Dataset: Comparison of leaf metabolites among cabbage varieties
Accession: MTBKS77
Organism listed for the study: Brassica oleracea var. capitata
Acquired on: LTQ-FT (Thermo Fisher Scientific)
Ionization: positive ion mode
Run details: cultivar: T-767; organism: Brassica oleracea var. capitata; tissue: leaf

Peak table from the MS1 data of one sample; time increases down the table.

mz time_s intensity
265.953 3318 2.9e4
307.989 3318 2.2e4
626.280 3318 1.4e4
640.287 3318 9.9e3
812.404 3318 9.1e3
308.977 3318 8.2e3
608.271 3319 5.1e3
1279.559 3321 8.0e3
1103.638 3321 5.6e3
1361.170 3321 5.0e3
312.999 3322 2.0e4
811.903 3322 2.0e4
311.988 3322 1.6e4
311.005 3322 6.6e3
267.945 3322 5.8e3
1124.537 3322 5.6e3
1118.655 3322 5.2e3
1080.859 3323 4.3e3
267.951 3328 2.6e4
307.989 3329 1.7e4
310.008 3329 3.9e3
819.373 3329 3.5e3
1335.876 3331 6.1e3
1102.562 3331 4.3e3
1114.521 3331 3.5e3
641.286 3332 4.9e3
611.309 3334 3.5e3
1123.054 3334 3.2e3
235.183 3335 4.1e4
307.989 3335 2.2e4
309.986 3335 1.7e4
378.040 3335 1.3e4
810.978 3335 9.1e3
811.942 3335 8.0e3
1361.715 3335 6.8e3
310.996 3335 6.6e3
808.408 3335 6.2e3
1115.021 3335 6.1e3
1125.548 3335 4.9e3
822.406 3335 3.7e3
611.275 3336 8.4e3
223.656 3336 8.3e3
308.977 3338 7.9e3
381.036 3338 4.8e3
1101.618 3339 1.6e4
236.182 3339 1.3e4
625.255 3339 4.2e3
811.902 3341 2.5e4
1219.563 3341 2.4e4
835.410 3341 1.6e4
818.397 3341 1.5e4
269.948 3341 1.3e4
570.827 3341 1.1e4
818.373 3341 1.0e4
265.949 3341 9.1e3
812.378 3341 8.0e3
550.827 3341 6.5e3
1218.459 3341 6.3e3
642.274 3341 5.4e3
312.991 3341 3.9e3
818.364 3344 3.0e3
1114.986 3347 5.1e3
223.653 3348 4.4e3
1123.717 3354 1.8e4
311.999 3354 1.1e4
611.309 3354 2.3e3
810.340 3356 3.0e4
810.454 3356 2.4e4
811.440 3356 2.1e4
612.289 3356 1.7e4
609.227 3356 1.5e4
309.986 3356 1.4e4
269.948 3356 1.3e4
829.892 3356 7.1e3
810.475 3356 6.9e3
381.036 3356 5.4e3
1124.534 3356 5.3e3
642.275 3356 5.2e3
1123.051 3356 4.6e3
1233.551 3356 4.6e3
1080.554 3357 2.0e4
534.937 3357 1.5e4
626.344 3357 8.9e3
497.746 3357 8.4e3
611.300 3357 7.8e3
1141.660 3357 7.1e3
306.980 3357 5.4e3
1103.637 3357 5.0e3
1124.796 3357 4.7e3
609.352 3357 4.6e3
1102.561 3357 3.7e3
1253.538 3357 3.0e3
1125.727 3360 4.5e3
818.373 3360 4.4e3
1217.607 3360 3.2e3
313.992 3364 7.0e3
378.042 3367 4.3e3
810.302 3368 2.3e3
829.390 3370 4.6e3
844.459 3370 4.1e3
812.405 3372 5.7e3
223.657 3373 4.4e3
223.654 3373 4.2e3
1126.548 3373 4.1e3
236.184 3375 3.4e4
313.991 3375 8.1e3
308.977 3375 3.8e3
818.874 3375 3.2e3
812.381 3375 1.9e3
1220.564 3376 4.6e3
380.039 3376 2.4e3
609.326 3378 2.6e3
310.007 3379 3.2e3
236.184 3381 3.6e4
1123.795 3381 2.7e3
267.946 3382 4.1e3
821.891 3382 2.3e3
1080.221 3384 7.6e3
1233.550 3384 3.7e3
1081.556 3384 3.6e3
1126.545 3384 3.2e3
380.032 3385 1.5e4
1124.539 3385 3.7e3
1139.580 3385 2.3e3
835.411 3387 6.4e3
1103.638 3387 3.4e3
811.845 3387 3.4e3
610.320 3387 2.7e3
641.287 3389 2.0e3
810.340 3390 1.5e4
378.043 3390 5.3e3
1126.048 3390 3.7e3
236.184 3392 2.5e4
625.253 3393 2.8e3
236.182 3395 9.3e3
818.899 3395 6.7e3
1101.529 3395 2.7e3
1219.461 3395 1.9e3
818.869 3397 3.3e3
269.948 3400 6.9e3
308.008 3401 1.1e4
267.953 3401 3.5e3
812.379 3401 2.6e3
265.952 3403 5.9e3
812.402 3403 2.6e3
307.982 3403 2.3e3
1361.212 3411 2.2e3
267.951 3414 2.9e4
236.184 3414 2.7e4
